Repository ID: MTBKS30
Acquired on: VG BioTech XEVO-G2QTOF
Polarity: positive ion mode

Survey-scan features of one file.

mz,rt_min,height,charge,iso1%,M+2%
583.227,5.34,4.4e2,-,-,-
553.247,5.36,2.1e3,1,13,-
613.191,5.36,7.5e2,-,-,-
565.211,5.40,1.6e4,1,25,9
639.199,5.40,1.2e3,-,-,-
579.184,5.40,8.2e2,-,-,-
593.169,5.43,1.0e3,-,-,-
607.151,5.43,9.3e2,-,-,-
639.186,5.43,7.0e2,-,-,-
503.209,5.43,6.4e2,1,23,-
527.191,5.46,4.2e4,1,31,6
625.159,5.46,1.7e4,1,32,10
545.202,5.46,1.4e4,1,32,11
509.181,5.46,9.8e3,1,31,-
1151.342,5.46,8.5e3,1,56,22
1249.310,5.46,3.9e3,1,62,-
1170.361,5.46,1.4e3,1,33,-
1053.370,5.46,1.3e3,1,62,-
568.221,5.46,1.2e3,1,28,-
1071.380,5.46,5.5e2,-,-,-
666.185,5.49,2.4e3,1,37,11
499.202,5.49,5.3e2,1,42,-
586.229,5.49,5.0e2,-,-,-
579.190,5.62,6.5e2,-,-,-
111.020,5.62,5.5e2,-,-,-
158.960,5.63,5.4e2,-,-,-
607.155,5.65,4.2e2,-,-,-
588.262,5.66,6.6e3,1,33,-
565.138,5.69,9.8e2,-,-,-
509.180,5.71,2.2e4,1,30,16
527.191,5.71,1.3e4,1,32,-
636.320,5.71,3.6e3,1,31,12
491.169,5.71,2.6e3,1,22,-
463.174,5.71,5.4e2,-,-,-
545.217,5.71,4.6e2,-,-,-
550.212,5.71,4.4e2,-,-,-
529.206,5.72,4.8e3,1,26,-
549.217,5.72,1.2e3,-,-,-
717.281,5.75,4.4e2,-,-,-
717.307,5.76,1.1e3,-,-,-
503.211,5.76,2.0e3,1,38,6
547.199,5.76,1.1e3,1,31,-
690.219,5.78,9.6e2,1,61,-
597.201,5.79,8.5e3,1,27,10
609.166,5.87,3.5e4,1,34,11
1137.367,5.87,1.3e4,1,52,24
511.198,5.87,6.0e3,1,30,6
529.209,5.87,5.3e3,1,27,18
1119.356,5.87,2.2e3,1,74,47
1039.397,5.87,5.7e2,-,-,-
483.203,5.89,1.7e4,1,29,5
650.195,5.89,2.1e3,-,-,-
747.141,5.93,5.2e2,-,-,-
563.195,5.98,2.6e3,1,30,17
662.264,6.00,1.1e3,-,-,-
550.200,6.02,5.7e2,-,-,-
509.181,6.04,4.5e4,1,31,7
491.170,6.04,1.0e4,1,28,5
544.218,6.04,6.0e3,1,26,-
565.149,6.04,3.7e3,-,-,-
1017.356,6.04,1.9e3,-,-,-
572.248,6.04,1.4e3,1,23,-
1070.403,6.04,1.0e3,-,-,-
566.142,6.04,7.9e2,-,-,-
526.208,6.04,5.2e2,1,33,-
623.197,6.12,1.1e3,1,36,-
112.017,6.13,5.1e2,-,-,-
158.961,6.14,7.5e2,-,-,-
509.172,6.14,5.4e2,1,30,-
532.260,6.16,4.9e2,-,-,-
400.357,6.17,8.8e2,-,-,-
511.196,6.21,9.7e3,1,25,6
493.186,6.21,1.8e3,1,27,-
546.232,6.21,1.7e3,1,22,-
567.170,6.21,1.0e3,1,38,-
541.200,6.22,4.4e2,-,-,-
674.224,6.26,9.0e2,1,45,17
158.965,6.29,4.4e2,1,21,-
707.364,6.29,4.4e3,1,18,7
423.289,6.30,5.0e2,-,-,-
545.214,6.33,1.1e3,-,-,-
1017.358,6.33,4.6e2,-,-,-
509.180,6.34,2.8e4,1,32,7
565.147,6.34,2.0e3,1,31,-
1091.332,6.34,1.5e3,1,41,15
1071.402,6.34,1.1e3,-,-,-
544.218,6.35,4.0e3,1,26,-
1070.386,6.35,8.0e2,-,-,-
303.570,6.35,5.9e2,-,-,-
572.247,6.36,9.3e2,1,33,-
465.227,6.41,4.0e3,1,28,6
500.266,6.42,9.8e2,-,-,-
528.295,6.42,4.2e2,-,-,-
565.211,6.43,1.1e3,1,31,-
528.303,6.43,5.6e2,-,-,-
566.206,6.44,4.2e2,-,-,-
554.245,6.46,5.6e2,-,-,-
553.248,6.47,2.4e3,1,20,13
709.379,6.48,2.3e3,1,31,11
535.236,6.48,1.3e3,1,29,9
691.369,6.48,7.7e2,1,37,-
407.296,6.48,7.1e2,-,-,-
425.307,6.48,6.1e2,-,-,-
589.211,6.49,2.3e3,1,27,8
529.189,6.49,1.8e3,1,35,-
407.292,6.49,5.3e2,-,-,-
443.321,6.50,7.0e2,1,23,-
449.197,6.61,6.8e2,-,-,-
493.186,6.62,2.0e4,1,28,8
511.196,6.62,3.6e3,-,-,-
512.206,6.62,1.2e3,-,-,-
1037.385,6.62,1.1e3,1,53,-
544.216,6.62,9.4e2,-,-,-
316.109,6.62,4.3e2,-,-,-
527.192,6.64,6.1e4,1,32,6
509.182,6.64,3.8e3,1,27,-
549.152,6.64,1.5e3,-,-,-
565.149,6.64,1.3e3,1,21,16
568.219,6.64,1.1e3,-,-,-
334.084,6.64,5.4e2,2,48,-
550.163,6.64,5.4e2,-,-,-
333.582,6.64,4.9e2,-,-,-
535.237,6.66,1.8e3,1,31,-
333.087,6.66,1.3e3,2,33,-
495.203,6.74,1.0e3,-,-,-
527.198,6.78,4.8e2,-,-,-
421.237,6.83,7.7e2,1,36,-
519.195,6.83,7.9e2,-,-,-
565.211,6.84,2.3e3,1,27,9
519.206,6.84,1.9e3,1,40,10
509.182,6.84,1.8e3,1,29,-
393.239,6.84,5.2e2,1,19,-
607.153,6.84,4.1e2,-,-,-
586.229,6.87,7.3e2,1,45,-
630.274,6.89,1.4e3,-,-,-
689.363,6.90,6.4e2,-,-,-
671.343,6.91,1.0e3,1,31,-
631.277,6.91,5.0e2,-,-,-
441.302,6.91,6.8e2,1,42,-
689.345,6.91,6.2e2,-,-,-
228.195,6.92,4.9e2,-,-,-
158.153,6.97,6.5e2,-,-,-
533.219,6.97,4.3e2,-,-,-
142.122,7.21,4.2e2,1,19,-
467.241,7.25,4.9e2,-,-,-
142.123,7.35,4.2e2,-,-,-
177.054,7.44,2.6e3,-,-,-
149.023,7.45,2.3e3,-,-,-
184.986,7.60,4.2e2,-,-,-
209.059,7.63,9.6e2,-,-,-
316.102,7.71,5.1e2,-,-,-
511.196,7.72,4.7e4,1,32,5
1021.383,7.72,3.2e3,1,52,-
493.186,7.72,1.8e3,1,26,-
549.153,7.72,1.7e3,1,21,-
528.224,7.72,1.2e3,1,37,-
304.576,7.72,6.6e2,-,-,-
325.087,7.74,1.5e3,2,28,-
326.089,7.75,5.7e2,-,-,-
158.961,7.76,4.5e2,-,-,-
318.298,7.87,4.5e2,1,24,-
184.985,7.91,5.4e2,-,-,-
184.987,7.94,5.3e2,-,-,-
184.985,8.17,4.7e2,-,-,-
142.123,8.31,4.3e2,-,-,-
184.986,8.32,5.0e2,-,-,-
335.261,8.47,4.7e2,-,-,-
111.521,8.50,5.0e2,-,-,-
467.243,8.61,4.4e2,-,-,-
142.123,8.63,5.5e2,-,-,-
421.236,8.63,5.2e2,-,-,-
184.985,8.64,5.2e2,-,-,-
184.985,8.79,6.0e2,-,-,-
90.505,8.80,4.5e2,-,-,-
478.294,9.09,6.2e2,1,30,-
520.342,9.12,7.7e2,1,50,-
90.505,9.18,5.7e2,-,-,-
520.342,9.29,4.9e2,-,-,-
520.335,9.32,4.4e2,-,-,-
520.344,9.33,5.0e2,-,-,-
184.985,9.35,6.8e2,-,-,-
90.505,9.65,4.5e2,-,-,-
142.122,9.70,6.8e2,-,-,-
184.985,9.76,7.5e2,-,-,-
496.340,9.83,5.8e2,-,-,-
139.988,9.93,5.0e2,-,-,-
149.023,10.10,8.7e2,1,18,-
279.162,10.11,4.4e2,-,-,-
184.986,10.14,8.4e2,-,-,-
139.988,10.14,4.6e2,-,-,-
142.121,10.15,5.8e2,-,-,-
283.264,10.16,5.5e2,-,-,-
283.262,10.34,6.0e2,-,-,-
142.122,10.40,7.7e2,1,11,-
111.521,10.40,6.0e2,-,-,-
184.985,10.46,8.5e2,-,-,-
283.263,10.49,6.8e2,-,-,-
163.039,10.50,4.8e2,-,-,-
90.509,10.51,4.1e2,-,-,-
184.985,10.54,7.9e2,-,-,-
283.260,10.55,5.5e2,1,23,-
223.989,10.56,4.6e2,-,-,-
283.263,10.60,5.5e2,-,-,-
90.506,10.62,6.0e2,-,-,-
142.121,10.63,4.2e2,-,-,-
112.018,10.70,1.8e3,-,-,-
184.985,10.71,9.3e2,-,-,-
111.020,10.72,4.7e3,-,-,-
90.505,10.73,6.3e2,-,-,-
283.266,10.74,5.7e2,-,-,-
139.987,10.75,6.0e2,-,-,-
337.274,10.80,1.6e3,1,29,-
263.236,10.85,9.6e2,-,-,-
280.263,10.86,2.6e3,-,-,-
109.521,10.91,6.1e2,-,-,-
279.231,10.91,4.5e2,-,-,-
267.268,10.92,4.7e3,1,20,-
377.326,10.92,7.2e2,1,31,-
421.350,10.92,4.9e2,-,-,-
255.228,10.92,4.6e2,-,-,-
223.988,10.92,4.5e2,-,-,-
616.410,10.95,9.1e2,-,-,-
633.421,10.95,5.1e2,-,-,-
599.400,10.95,4.6e2,-,-,-
600.419,10.95,4.4e2,-,-,-
459.310,10.95,4.3e2,-,-,-
110.520,10.96,6.7e2,-,-,-
181.122,10.96,5.3e2,-,-,-
89.506,10.98,1.4e3,-,-,-
154.989,10.98,4.1e2,-,-,-
110.020,10.99,5.1e3,-,-,-
283.263,10.99,3.5e3,1,22,-
149.026,10.99,4.8e2,-,-,-
281.247,11.02,1.3e3,-,-,-
149.022,11.02,4.3e2,-,-,-
338.342,11.03,3.5e3,1,29,-
356.352,11.03,6.4e2,-,-,-
256.264,11.08,3.7e3,-,-,-
270.280,11.08,1.7e3,-,-,-
171.150,11.08,5.3e2,-,-,-
190.957,11.10,2.2e3,-,-,-
224.165,11.10,1.1e3,-,-,-
85.076,11.10,9.3e2,-,-,-
188.958,11.11,2.7e3,-,-,-
621.274,11.11,1.7e3,1,48,-
282.279,11.12,2.5e4,1,21,-
240.158,11.12,7.1e2,-,-,-
149.930,11.14,2.0e3,-,-,-
265.250,11.14,4.5e2,-,-,-
171.147,11.15,5.5e2,-,-,-
101.071,11.18,2.5e3,-,-,-
147.931,11.18,2.2e3,-,-,-
144.982,11.18,9.3e2,-,-,-
271.274,11.21,1.5e3,-,-,-
224.166,11.22,1.6e3,-,-,-
184.132,11.26,7.4e2,1,19,-
102.127,11.27,5.5e2,-,-,-
240.160,11.28,5.3e2,-,-,-
146.981,11.28,4.5e2,-,-,-
338.342,11.30,2.3e3,1,25,-
384.348,11.30,6.3e2,1,25,-
422.301,11.31,7.8e2,1,30,-
224.165,11.34,1.3e3,-,-,-
143.127,11.34,6.6e2,-,-,-
104.107,11.34,5.8e2,-,-,-
128.107,11.35,1.1e3,-,-,-
393.218,11.35,1.1e3,1,15,-
393.230,11.35,5.6e2,-,-,-
565.148,11.37,4.4e2,-,-,-
183.986,11.39,4.4e2,-,-,-
607.292,11.41,7.5e3,1,34,-
143.125,11.41,7.9e2,-,-,-
606.291,11.42,1.1e3,-,-,-
338.342,11.44,5.2e2,-,-,-
310.311,11.48,3.5e3,-,-,-
284.295,11.48,1.4e3,-,-,-
281.295,11.49,1.8e3,1,26,-
149.023,11.49,5.3e2,-,-,-
391.284,11.51,2.4e3,-,-,-
429.241,11.51,2.1e3,1,26,9
336.326,11.51,1.2e3,-,-,-
853.564,11.53,7.0e2,-,-,-
897.592,11.53,6.5e2,1,37,-
809.549,11.55,8.8e2,-,-,-
721.489,11.56,1.2e3,1,33,-
677.471,11.56,1.1e3,1,31,-
809.535,11.57,8.6e2,-,-,-
633.440,11.60,8.2e2,-,-,-
545.383,11.60,7.0e2,-,-,-
785.440,11.60,6.0e2,-,-,-
785.460,11.61,1.7e3,1,48,-
589.411,11.61,9.5e2,1,28,-
501.353,11.61,7.4e2,-,-,-
677.461,11.61,6.7e2,-,-,-
721.479,11.61,5.9e2,-,-,-
457.327,11.61,5.7e2,1,23,-
413.302,11.62,4.2e2,-,-,-
124.087,11.63,4.6e2,-,-,-
419.316,11.70,4.3e2,-,-,-
421.250,11.74,1.0e3,1,20,-
421.258,11.75,5.2e2,-,-,-
349.181,11.75,4.2e2,1,19,-
457.270,11.76,6.0e2,-,-,-
335.202,11.80,4.1e2,-,-,-
200.128,11.81,7.7e2,-,-,-
240.160,11.83,4.2e2,-,-,-
813.489,11.84,1.6e3,1,58,14
183.987,11.84,5.0e2,-,-,-
184.986,11.87,4.5e2,-,-,-
338.342,11.90,2.5e4,1,25,3
793.549,11.97,4.3e2,-,-,-
245.115,12.00,6.5e2,-,-,-
837.570,12.00,5.8e2,-,-,-
881.599,12.01,6.0e2,-,-,-
180.989,12.01,4.6e2,-,-,-
749.520,12.02,5.2e2,1,40,-
705.492,12.02,4.9e2,-,-,-
465.334,12.14,1.4e3,-,-,-
245.116,12.24,6.3e2,-,-,-
85.076,12.34,8.7e2,-,-,-
182.985,12.41,5.7e3,-,-,-
141.958,12.41,1.5e3,1,11,-
110.521,12.43,5.4e2,-,-,-
557.092,12.49,6.6e2,-,-,-
183.987,12.51,6.3e2,-,-,-
141.958,12.57,1.5e3,-,-,-
146.982,12.57,5.6e2,-,-,-
153.139,12.59,5.6e2,-,-,-
146.979,12.59,5.2e2,-,-,-
144.982,12.60,1.1e3,-,-,-
102.128,12.61,1.2e3,-,-,-
224.165,12.61,7.8e2,-,-,-
202.181,12.61,4.1e2,-,-,-
104.107,12.63,5.7e2,-,-,-
184.132,12.63,6.1e2,-,-,-
180.990,12.64,4.6e2,-,-,-
128.107,12.69,1.3e3,1,9,-
124.086,12.70,6.0e2,-,-,-
142.122,12.76,8.0e3,1,9,-
223.988,12.78,3.9e3,1,18,-
182.961,12.78,1.7e3,1,20,-
163.037,12.78,1.2e3,-,-,-
89.506,12.78,1.1e3,-,-,-
142.989,12.78,6.7e2,-,-,-
94.045,12.78,5.0e2,-,-,-
111.020,12.82,2.1e4,-,-,-
184.985,12.82,8.8e3,1,9,36
90.506,12.82,3.4e3,-,-,-
139.987,12.82,3.0e3,-,-,-
141.983,12.82,1.4e3,-,-,-
140.995,12.82,1.4e3,-,-,-
113.016,12.82,1.4e3,-,-,-
91.503,12.82,1.2e3,-,-,-
143.958,12.82,1.0e3,-,-,-
337.278,12.82,5.3e2,-,-,-
112.017,12.83,8.0e3,-,-,-
111.521,12.83,2.1e3,-,-,-
112.519,12.83,1.3e3,-,-,-
156.990,12.83,8.6e2,-,-,-
131.533,12.83,6.3e2,-,-,-
178.991,12.86,4.5e2,-,-,-
195.992,12.86,9.2e2,-,-,-
165.982,12.86,6.5e2,-,-,-
223.987,12.88,1.2e3,-,-,-
167.999,12.88,7.6e2,-,-,-
154.990,12.88,6.1e2,-,-,-
126.971,12.89,7.6e2,1,18,-
174.955,12.89,6.6e2,-,-,-
172.954,12.89,4.5e2,-,-,-
284.910,12.91,4.9e2,-,-,-
254.915,12.92,6.3e2,1,26,72
241.883,12.93,1.1e3,-,-,-
282.910,12.93,1.1e3,1,29,-
169.975,12.98,7.5e2,-,-,-
184.985,12.98,7.5e2,-,-,-
110.521,12.98,5.0e2,-,-,-
126.969,12.98,4.4e2,-,-,-
154.990,12.99,1.6e3,1,7,-
110.020,13.01,3.6e3,-,-,-
89.506,13.03,1.3e3,-,-,-
202.950,13.03,4.7e2,-,-,-
182.985,13.04,3.1e3,-,-,-
169.965,13.04,4.9e2,2,32,-
113.963,13.12,1.4e3,-,-,-
171.993,13.17,1.1e3,-,-,-
158.961,13.18,4.9e3,-,-,-
199.988,13.18,4.8e2,-,-,-
199.986,13.26,4.4e2,-,-,-
128.950,13.29,9.6e2,-,-,-
110.021,13.29,5.8e2,-,-,-
186.956,13.30,1.7e3,-,-,-
130.966,13.31,2.3e3,-,-,-
159.966,13.43,6.5e2,-,-,-
128.950,13.47,8.1e2,-,-,-
143.959,13.58,4.9e2,-,-,-
142.960,13.60,4.4e2,-,-,-
139.963,13.68,5.5e2,-,-,-
142.961,13.69,4.5e2,-,-,-
159.968,13.71,7.7e2,-,-,-
184.985,13.85,4.5e2,-,-,-
